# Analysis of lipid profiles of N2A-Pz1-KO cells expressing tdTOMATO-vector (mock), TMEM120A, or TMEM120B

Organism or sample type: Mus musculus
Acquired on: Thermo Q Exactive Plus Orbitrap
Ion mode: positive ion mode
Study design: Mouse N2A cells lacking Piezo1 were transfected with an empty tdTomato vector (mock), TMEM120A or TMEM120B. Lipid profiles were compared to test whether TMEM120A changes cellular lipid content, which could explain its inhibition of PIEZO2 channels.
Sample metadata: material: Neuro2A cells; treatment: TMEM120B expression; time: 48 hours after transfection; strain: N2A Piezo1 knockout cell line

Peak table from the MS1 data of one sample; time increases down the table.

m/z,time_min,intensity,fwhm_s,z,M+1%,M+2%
644.5814,14.23,2.9e5,9,1,51,-
482.4044,14.23,9.0e4,7,-,-,-
458.4195,14.23,8.8e4,3,-,-,-
607.3898,14.23,7.5e4,5,-,-,-
354.2839,14.23,7.3e4,4,-,-,-
589.4791,14.25,4.1e5,7,-,-,-
564.4670,14.25,1.3e5,8,-,-,-
580.5655,14.25,1.3e5,13,-,-,-
860.6130,14.25,1.2e5,5,-,-,-
779.6083,14.25,1.1e5,2,2,78,-
623.5217,14.25,1.0e5,6,-,-,-
403.2319,14.25,9.4e4,8,-,-,-
906.3545,14.25,9.1e4,5,-,-,-
689.6424,14.25,9.0e4,10,-,-,-
324.2160,14.25,7.2e4,5,-,-,-
878.6829,14.26,2.5e5,12,1,64,-
1077.3070,14.26,1.7e5,9,-,-,-
825.6170,14.26,1.3e5,6,-,-,-
740.5205,14.26,1.2e5,12,-,-,-
897.6374,14.26,1.1e5,13,-,-,-
822.6002,14.27,3.8e5,12,1,82,-
892.6615,14.27,2.4e5,12,1,63,-
646.5606,14.27,1.7e5,18,-,-,-
849.7395,14.27,1.5e5,5,-,-,-
846.5995,14.27,1.3e5,8,-,-,-
574.5548,14.27,1.2e5,10,-,-,-
522.5964,14.27,1.0e5,4,-,-,-
542.5135,14.27,9.6e4,17,-,-,-
631.5396,14.27,8.5e4,4,-,-,-
718.5966,14.27,4.7e5,10,1,47,-
658.5394,14.27,3.6e5,10,1,52,-
590.4824,14.27,1.7e5,8,-,-,-
574.4822,14.27,9.2e4,15,-,-,-
613.5618,14.27,7.2e4,4,-,-,-
589.9467,14.27,6.8e4,4,-,-,-
1177.8275,14.28,2.5e5,8,1,66,-
900.6669,14.28,1.3e5,19,-,-,-
889.3284,14.29,1.3e5,10,-,-,-
606.5083,14.29,1.1e5,5,-,-,-
572.5240,14.30,4.3e5,9,1,41,-
